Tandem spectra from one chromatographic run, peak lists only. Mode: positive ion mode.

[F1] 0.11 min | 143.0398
mz,intensity
120.024,100
84.960,46
97.008,24
102.013,9
102.970,8
78.997,6

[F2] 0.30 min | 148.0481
mz,intensity
148.048,100
130.029,23
97.008,21
130.967,15
125.961,15
107.950,12
89.940,12
120.024,8
130.009,7
84.045,6
72.937,5
116.972,5
71.930,2
128.951,2
88.932,2
88.953,2
90.948,2
121.029,1
124.015,1
78.997,1
129.934,1
131.974,1
115.955,1
65.954,1

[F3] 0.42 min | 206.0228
mz,intensity
183.006,100
184.986,25
173.022,15
206.023,11
155.011,5

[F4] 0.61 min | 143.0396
mz,intensity
120.024,100
84.960,36
97.008,23
102.013,8
78.997,7
102.970,6
60.987,3

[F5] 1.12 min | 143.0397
mz,intensity
120.024,100
84.960,39
97.008,24
102.013,8
102.970,6
78.997,4

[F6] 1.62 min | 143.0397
mz,intensity
120.024,100
84.960,40
97.008,24
102.013,8
102.970,6
78.997,6

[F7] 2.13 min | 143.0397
mz,intensity
120.024,100
84.960,26
97.008,23
102.013,8
78.997,6
102.970,4

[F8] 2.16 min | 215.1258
mz,intensity
215.126,100
151.938,14
157.026,14
133.927,7
84.960,6
132.904,4
74.097,3
57.899,3
58.912,3
59.937,3

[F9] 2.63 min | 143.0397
mz,intensity
120.024,100
97.008,25
84.960,16
102.013,8
78.997,6
79.018,5
60.958,4

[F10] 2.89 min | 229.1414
mz,intensity
229.141,100
165.181,6
54.025,5
51.912,4

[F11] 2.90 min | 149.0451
mz,intensity
149.045,100
107.950,33
125.961,31
130.966,30
121.028,21
122.019,19
91.057,13
93.037,12
130.029,11
97.008,10
89.940,10
73.047,10
50.998,4

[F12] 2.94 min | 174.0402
mz,intensity
150.014,100
169.035,80
122.019,78
132.081,28
151.938,25
168.985,23
132.004,18
99.003,16

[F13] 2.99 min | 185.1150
mz,intensity
84.960,100
185.115,36
102.970,13
143.997,12
162.007,9

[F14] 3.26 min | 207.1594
mz,intensity
84.960,100
143.997,36
125.986,20
102.970,18
120.981,5

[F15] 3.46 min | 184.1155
mz,intensity
84.960,100
60.958,55
95.016,42
161.099,37
81.070,28
79.021,19
101.984,19
102.970,16
118.967,14
162.008,8
125.987,8
61.011,8
77.006,7
143.997,7
119.995,6
137.971,6
93.037,5
113.964,5
134.012,4
75.989,4
75.026,3
61.079,3

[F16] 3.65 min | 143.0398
mz,intensity
120.024,100
79.018,31
97.008,24
84.960,11
88.023,11
102.013,9
60.958,7
78.997,6
70.013,5

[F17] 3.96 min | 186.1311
mz,intensity
84.960,100
163.116,68
88.022,55
93.037,52
61.011,27
79.021,25
95.016,25
75.027,15
83.086,13
63.923,10

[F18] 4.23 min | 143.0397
mz,intensity
120.024,100
79.018,59
88.023,27
97.008,24
70.013,12
84.960,12
60.958,9
102.013,8
56.965,6
78.997,6
60.987,3

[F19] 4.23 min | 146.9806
mz,intensity
123.964,100
124.015,60
122.019,18
64.928,16
105.954,10
123.023,9
119.086,7
97.008,7
146.981,5
142.026,4
105.963,3
130.029,3

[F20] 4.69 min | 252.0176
mz,intensity
229.002,100
247.013,26
230.001,14
228.023,9
230.999,8

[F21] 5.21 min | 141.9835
mz,intensity
120.024,100
118.968,47
79.018,40
97.008,22
88.023,21
60.958,16
72.937,10
70.013,10
102.013,10
59.931,9
113.964,7
75.100,6
90.948,5
56.965,5
60.045,4
78.997,4

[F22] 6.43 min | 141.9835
mz,intensity
79.018,100
88.023,40
118.968,33
70.013,21
120.024,21
56.965,9
60.958,8
59.931,5
75.100,3
97.008,3
72.938,3
58.961,3

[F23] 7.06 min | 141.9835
mz,intensity
79.018,100
118.967,83
88.023,39
70.013,25
60.958,15
120.024,13
59.931,13
75.100,11
56.966,11
113.964,9
72.938,8
100.957,4
97.008,4
74.097,3

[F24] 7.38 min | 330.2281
mz,intensity
171.014,100
239.113,28
153.003,21
155.020,21
307.212,12
223.117,6
137.008,4
221.099,3

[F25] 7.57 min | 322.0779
mz,intensity
299.061,100
283.030,16
300.062,16
281.051,12

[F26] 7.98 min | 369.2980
mz,intensity
369.299,100
196.148,8
324.328,6
129.900,6
60.081,5
55.906,4

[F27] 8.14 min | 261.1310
mz,intensity
261.131,100
176.177,9
131.147,7
79.995,6

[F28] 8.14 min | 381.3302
mz,intensity
381.330,100
145.043,26
129.048,18
363.321,6
108.972,4
87.977,4

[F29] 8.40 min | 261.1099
mz,intensity
261.108,100
214.966,23
196.770,21

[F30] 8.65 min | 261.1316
mz,intensity
261.132,100
58.065,5
126.970,4
71.934,3
56.038,3

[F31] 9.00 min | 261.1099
mz,intensity
261.109,100
157.861,16
237.194,15
102.883,15
158.869,14

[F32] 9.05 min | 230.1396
mz,intensity
230.142,100
148.088,16
58.066,11
172.086,8
78.077,5

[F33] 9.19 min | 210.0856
mz,intensity
128.951,100
146.962,53
168.077,15
117.959,13
152.007,11
150.066,11
151.048,6
119.957,5
88.968,4
150.103,3
170.096,3
111.984,3

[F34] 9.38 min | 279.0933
mz,intensity
279.093,100
219.057,37
111.037,6
84.913,6
221.118,6

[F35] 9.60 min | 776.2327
mz,intensity
91.057,100
299.061,63
355.070,62
285.009,53
73.047,52
359.029,42
167.056,34
225.043,28
223.064,28
149.045,19
371.103,12
281.052,10
300.064,10
429.091,10
268.979,8
356.072,7
373.080,4
303.021,4
239.095,3
360.029,3
299.092,3

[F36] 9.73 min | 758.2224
mz,intensity
299.062,100
167.055,55
91.057,51
359.030,49
239.094,31
281.050,12
429.086,11
375.758,9
73.047,8
355.067,8
225.044,8
405.912,8
319.674,8
216.853,7
332.667,7
50.926,6

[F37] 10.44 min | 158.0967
mz,intensity
158.097,100
102.091,8
117.959,6
60.900,1

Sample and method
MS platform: Q Exactive
Run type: standard
Method: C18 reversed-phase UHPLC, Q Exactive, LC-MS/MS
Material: Sigma chemical standard mixture
Study: ONR - Primary - Standards
Accession: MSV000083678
